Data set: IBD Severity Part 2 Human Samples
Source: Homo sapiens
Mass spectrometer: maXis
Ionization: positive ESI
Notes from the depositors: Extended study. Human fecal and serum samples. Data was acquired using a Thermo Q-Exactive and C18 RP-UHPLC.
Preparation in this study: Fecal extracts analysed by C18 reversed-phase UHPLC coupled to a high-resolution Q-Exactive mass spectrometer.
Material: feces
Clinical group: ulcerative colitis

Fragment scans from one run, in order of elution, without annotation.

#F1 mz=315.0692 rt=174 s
179.061  135
195.056  202
207.055  99
223.049  151
235.050  579
236.057  95
251.047  349
279.041  999
280.046  178
297.050  245

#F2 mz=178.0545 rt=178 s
80.049  999
108.045  214
109.030  46
109.048  63
122.060  51
134.064  52
136.040  55
150.055  68
162.022  51

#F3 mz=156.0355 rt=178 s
56.966  108
80.050  754
81.049  70
106.033  101
108.044  999
109.031  101
109.047  156
130.982  74
136.040  175
150.055  298

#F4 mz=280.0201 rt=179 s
108.044  148
130.980  317
148.988  303
167.002  287
172.005  129
185.013  202
190.018  704
208.028  999
226.039  686
244.046  216

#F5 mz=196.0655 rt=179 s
65.039  24
80.050  834
81.053  48
92.050  30
108.045  999
109.048  47
110.059  37
136.039  309
137.043  22
178.050  44

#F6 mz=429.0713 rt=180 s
178.050  529
196.061  341
208.027  281
226.039  430
234.007  250
252.019  397
270.028  541
341.081  246
385.071  999
403.080  404

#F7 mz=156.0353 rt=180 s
56.965  190
72.937  70
80.050  426
81.034  82
108.044  999
122.059  131
132.045  54
133.033  44
150.054  116

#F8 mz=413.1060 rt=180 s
84.083  56
108.046  59
136.039  131
178.051  221
196.060  119
208.030  157
218.043  999
219.043  55
385.063  119
386.080  65

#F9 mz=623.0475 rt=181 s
385.070  142
393.973  210
413.979  125
415.974  127
455.985  133
475.995  213
477.990  460
540.005  999
541.010  198
558.017  301

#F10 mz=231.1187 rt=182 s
91.055  106
93.055  83
130.066  316
143.074  999
144.080  170
146.060  93
154.065  147
156.082  313
158.097  773
168.078  175

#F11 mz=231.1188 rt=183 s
118.066  146
130.065  311
143.073  999
144.078  272
156.081  386
157.088  205
158.096  709
167.074  93
168.080  234
169.085  99

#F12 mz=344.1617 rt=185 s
146.058  133
147.067  303
149.086  204
152.053  432
180.049  205
181.055  873
182.061  175
224.076  627
270.080  999
271.081  179

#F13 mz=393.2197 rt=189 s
112.992  149
117.070  157
120.081  135
136.051  165
204.092  134
213.084  179
214.105  174
216.091  999
240.089  344
300.108  251

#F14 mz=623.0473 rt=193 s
393.969  184
413.977  123
415.974  126
455.986  183
475.995  194
477.990  310
478.986  68
540.007  999
541.010  125
558.015  274

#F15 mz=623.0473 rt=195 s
393.970  170
413.977  86
415.972  124
455.988  171
475.995  189
477.989  347
540.005  999
541.010  144
558.019  330
559.020  73

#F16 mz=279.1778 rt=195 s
91.057  70
92.050  102
93.071  59
103.055  188
108.045  178
120.081  999
121.084  100
124.087  192
125.091  55
156.011  66

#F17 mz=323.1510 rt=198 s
146.060  40
150.036  105
163.019  53
178.033  999
179.036  106
180.033  32
204.048  56
206.064  34
224.035  82
267.077  47

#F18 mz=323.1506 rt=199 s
147.065  117
148.076  48
150.037  79
163.022  61
178.033  999
179.036  171
189.023  55
204.048  128
224.036  110
267.083  72

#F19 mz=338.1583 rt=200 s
220.099  62
221.107  146
248.094  34
249.098  36
265.098  999
266.104  910
267.108  128
268.111  34
293.093  354
294.094  71

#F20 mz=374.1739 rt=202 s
120.082  140
148.075  235
149.083  108
152.016  113
153.023  189
226.085  94
250.088  88
283.065  555
300.092  999
301.096  126

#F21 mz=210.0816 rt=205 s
80.050  683
81.034  77
84.959  94
108.044  999
109.030  68
109.047  53
110.059  73
136.039  546
192.064  181
193.072  57

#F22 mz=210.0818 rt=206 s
65.039  56
80.050  548
84.961  117
92.049  55
108.044  999
109.027  60
109.047  54
120.953  51
136.039  509
192.066  116

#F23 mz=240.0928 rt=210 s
79.041  283
106.066  539
107.036  260
134.060  583
135.031  820
153.042  406
162.055  999
163.061  174
176.985  102
180.064  159

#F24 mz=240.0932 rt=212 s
79.043  97
106.064  739
107.037  229
108.040  97
134.060  515
135.031  999
153.044  331
162.054  872
163.057  121
180.067  160

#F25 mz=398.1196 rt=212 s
146.023  48
291.085  57
318.100  45
319.083  51
334.094  94
362.088  999
363.094  176
364.093  52
380.100  334
381.098  60

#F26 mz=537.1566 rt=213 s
205.017  674
206.020  86
223.028  999
224.033  117
241.039  758
242.041  86
259.051  120
371.081  397
372.083  86
389.090  189

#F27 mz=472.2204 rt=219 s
84.081  74
138.093  132
174.132  66
183.113  63
203.127  61
299.102  999
300.109  183
317.113  947
318.116  330
335.123  108

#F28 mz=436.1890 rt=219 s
147.069  224
150.090  190
152.052  244
165.055  709
180.048  542
181.055  999
182.062  262
302.087  215
362.106  816
363.109  190

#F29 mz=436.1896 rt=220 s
147.069  219
149.083  188
152.052  323
165.055  707
180.050  692
181.056  999
182.061  199
302.088  240
344.093  163
362.104  673

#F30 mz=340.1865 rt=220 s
130.062  513
155.080  268
159.091  999
170.059  273
242.139  318
277.092  263
302.116  354
323.148  282
337.669  582
338.170  436
